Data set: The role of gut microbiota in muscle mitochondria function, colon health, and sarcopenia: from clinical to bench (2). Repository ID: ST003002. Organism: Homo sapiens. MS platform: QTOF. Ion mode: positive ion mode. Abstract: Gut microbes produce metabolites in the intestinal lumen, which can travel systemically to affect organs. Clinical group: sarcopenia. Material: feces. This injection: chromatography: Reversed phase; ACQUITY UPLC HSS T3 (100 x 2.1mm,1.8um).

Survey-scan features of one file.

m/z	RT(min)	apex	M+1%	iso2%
86.061	1.43	4.2e3	-	-
137.046	1.44	1.7e4	5	-
434.189	1.49	5.4e4	13	5
152.057	1.49	1.1e4	-	-
190.945	1.55	2.6e3	-	-
101.950	1.56	3.0e3	-	-
172.977	1.57	2.3e3	-	-
184.060	1.58	3.4e3	12	-
335.110	1.60	2.2e3	17	-
314.181	1.61	5.9e3	17	-
319.136	1.62	1.1e4	-	-
143.070	1.62	3.2e3	-	-
155.974	1.63	6.3e3	-	-
124.024	1.63	3.0e3	-	-
98.976	1.64	5.9e4	-	-
214.987	1.66	3.6e3	-	-
199.108	1.66	2.5e3	-	-
173.961	1.66	1.3e4	7	-
114.948	1.66	8.6e3	-	-
157.018	1.66	4.1e3	-	-
142.061	1.67	1.3e4	-	-
72.938	1.67	4.2e3	-	-
158.997	1.68	4.3e3	-	-
150.055	1.69	3.9e3	-	-
321.151	1.69	3.5e3	-	-
268.104	1.71	9.8e4	7	1
136.062	1.71	1.4e4	4	-
224.103	1.71	2.9e3	15	-
170.996	1.72	1.0e4	-	-
245.982	1.72	4.1e3	9	-
152.986	1.72	3.8e3	-	-
303.038	1.72	3.2e3	13	-
159.113	1.75	3.2e3	9	-
250.094	1.77	3.4e3	13	-
173.165	1.79	1.6e5	6	-
252.109	1.79	1.5e4	11	-
86.097	1.79	1.1e4	5	-
156.139	1.79	5.6e3	-	-
120.081	1.80	1.7e5	5	-
166.087	1.80	1.5e5	5	-
103.054	1.80	1.4e4	7	-
131.049	1.80	5.4e3	9	-
107.049	1.80	3.7e3	-	-
264.054	1.81	4.3e3	9	-
77.039	1.81	3.5e3	-	-
462.232	1.82	4.2e3	17	-
335.110	1.84	3.1e3	17	-
319.136	1.85	5.7e4	8	-
314.181	1.85	5.4e3	13	-
143.070	1.85	3.6e3	-	-
127.050	1.87	3.8e3	-	-
205.137	1.87	3.5e3	10	-
154.050	1.90	2.9e4	5	-
231.083	1.90	3.1e3	12	-
140.002	1.92	7.2e3	5	-
86.061	1.94	2.1e3	-	-
173.129	1.95	2.3e3	-	-
122.057	1.95	2.7e3	-	-
100.076	1.96	7.0e4	3	-
213.123	1.96	2.8e3	-	-
231.170	2.01	2.1e3	16	-
182.079	2.03	5.9e3	-	-
217.104	2.03	5.8e3	7	-
160.097	2.03	2.9e3	-	-
195.122	2.03	2.7e3	-	-
220.118	2.05	6.4e4	6	1
242.100	2.05	3.4e4	7	-
258.068	2.05	2.7e3	-	-
202.107	2.05	2.1e3	-	-
461.210	2.05	2.0e3	-	-
230.139	2.10	3.3e3	-	-
204.068	2.10	2.7e3	-	-
213.098	2.17	2.3e3	-	-
231.170	2.18	5.2e3	12	-
173.165	2.19	4.9e3	9	-
237.123	2.22	2.2e3	18	-
207.110	2.25	5.3e3	9	-
185.129	2.26	1.9e4	8	-
126.091	2.26	6.3e3	6	-
282.120	2.26	3.7e3	-	-
162.055	2.27	3.2e3	10	-
208.060	2.27	2.1e3	-	-
187.144	2.28	2.0e4	7	-
145.133	2.28	3.8e3	7	-
209.126	2.29	5.4e3	-	-
142.061	2.29	2.8e3	-	-
168.040	2.29	2.0e3	-	-
275.110	2.30	3.0e3	-	-
187.180	2.34	2.4e4	8	-
210.129	2.35	8.0e3	10	-
192.095	2.36	6.8e3	-	-
193.101	2.36	3.7e3	12	-
205.097	2.38	7.6e3	9	-
261.131	2.39	2.8e4	8	2
239.149	2.39	1.6e4	9	-
188.070	2.39	1.2e4	9	-
256.176	2.39	2.0e3	-	-
423.183	2.40	7.0e3	15	-
231.170	2.40	2.4e3	-	-
539.230	2.42	9.7e3	17	3
200.047	2.43	1.2e4	8	25
154.042	2.43	8.3e3	8	30
187.144	2.43	2.8e3	-	-
271.081	2.45	4.1e3	12	-
293.063	2.45	2.6e3	-	-
144.048	2.48	8.9e4	4	2
113.030	2.48	2.9e3	-	-
170.154	2.49	2.3e3	-	-
187.181	2.50	9.8e4	7	-
86.097	2.50	5.5e3	-	-
377.178	2.52	8.3e3	16	-
100.076	2.53	5.0e3	-	-
228.123	2.57	2.7e3	-	-
319.136	2.61	3.3e3	15	-
340.027	2.62	2.3e3	-	-
305.157	2.66	3.2e4	9	1
300.201	2.66	1.6e4	11	-
283.175	2.66	1.3e4	11	-
421.168	2.66	7.8e3	14	-
321.131	2.66	2.5e3	-	-
319.151	2.68	3.6e3	19	-
248.114	2.69	1.6e4	10	-
201.159	2.72	3.1e3	-	-
215.081	2.74	3.8e3	15	-
114.092	2.76	5.0e3	-	-
156.102	2.79	2.0e3	-	-
298.097	2.81	1.7e4	12	4
136.062	2.81	3.0e3	-	-
196.097	2.83	2.8e3	-	-
221.165	2.88	6.5e3	16	-
344.228	2.88	2.1e4	10	-
349.183	2.88	1.4e4	13	-
327.201	2.88	4.2e3	13	-
435.183	2.93	4.6e3	15	-
171.092	2.93	3.3e3	14	-
169.077	2.93	2.1e3	-	-
266.175	2.98	2.5e3	20	-
185.128	3.02	4.2e3	7	-
110.065	3.03	1.5e4	5	-
82.071	3.03	2.8e3	-	-
223.044	3.03	2.0e3	-	-
265.118	3.04	6.8e3	13	20
287.100	3.04	4.3e3	13	-
435.183	3.04	2.4e3	-	-
130.050	3.04	2.1e3	-	-
105.033	3.07	2.2e3	-	-
229.097	3.07	2.1e3	18	-
388.254	3.08	1.8e4	11	2
393.209	3.08	9.5e3	11	-
231.113	3.08	9.2e3	14	-
185.107	3.08	1.8e4	12	-
158.096	3.08	6.6e3	10	-
183.092	3.13	6.8e3	13	-
613.266	3.13	2.9e3	24	-
100.076	3.14	2.7e3	-	-
387.155	3.14	2.0e3	-	-
231.113	3.18	2.2e3	21	-
342.169	3.19	4.9e3	19	-
201.196	3.20	4.5e3	12	-
158.118	3.23	7.1e3	-	-
432.280	3.24	1.6e4	13	2
437.235	3.24	6.5e3	14	-
215.175	3.25	2.4e3	-	-
269.175	3.25	2.4e3	-	-
274.144	3.27	3.0e3	17	-
258.206	3.28	2.1e3	-	-
235.181	3.33	9.9e5	13	1
86.097	3.33	4.7e4	4	-
257.162	3.33	5.3e3	12	-
521.256	3.33	2.3e3	22	-
516.300	3.33	2.1e3	23	-
170.117	3.36	3.4e3	-	-
188.128	3.36	2.8e3	-	-
476.306	3.38	1.6e4	13	-
481.261	3.38	5.9e3	18	-
419.003	3.40	3.4e3	-	-
421.000	3.40	2.8e3	-	-
206.128	3.41	2.4e3	18	-
183.093	3.43	2.3e3	-	-
560.327	3.47	5.7e3	20	-
565.282	3.47	4.1e3	23	-
525.287	3.51	4.8e3	21	-
520.332	3.52	1.5e4	16	-
267.120	3.52	5.8e3	16	-
146.060	3.52	5.4e3	11	-
209.117	3.52	2.3e3	-	-
192.065	3.52	2.0e3	-	-
604.353	3.58	1.1e4	20	5
609.308	3.58	5.2e3	24	-
564.358	3.62	1.4e4	18	5
569.313	3.62	4.8e3	20	-
156.102	3.67	4.0e3	11	-
170.118	3.67	9.7e3	9	-
188.128	3.67	5.5e3	-	-
138.092	3.67	2.3e3	-	-
648.379	3.68	1.7e4	19	4
653.334	3.68	7.1e3	23	-
450.154	3.68	4.7e3	20	-
211.133	3.69	2.6e3	15	-
265.104	3.71	3.5e3	12	-
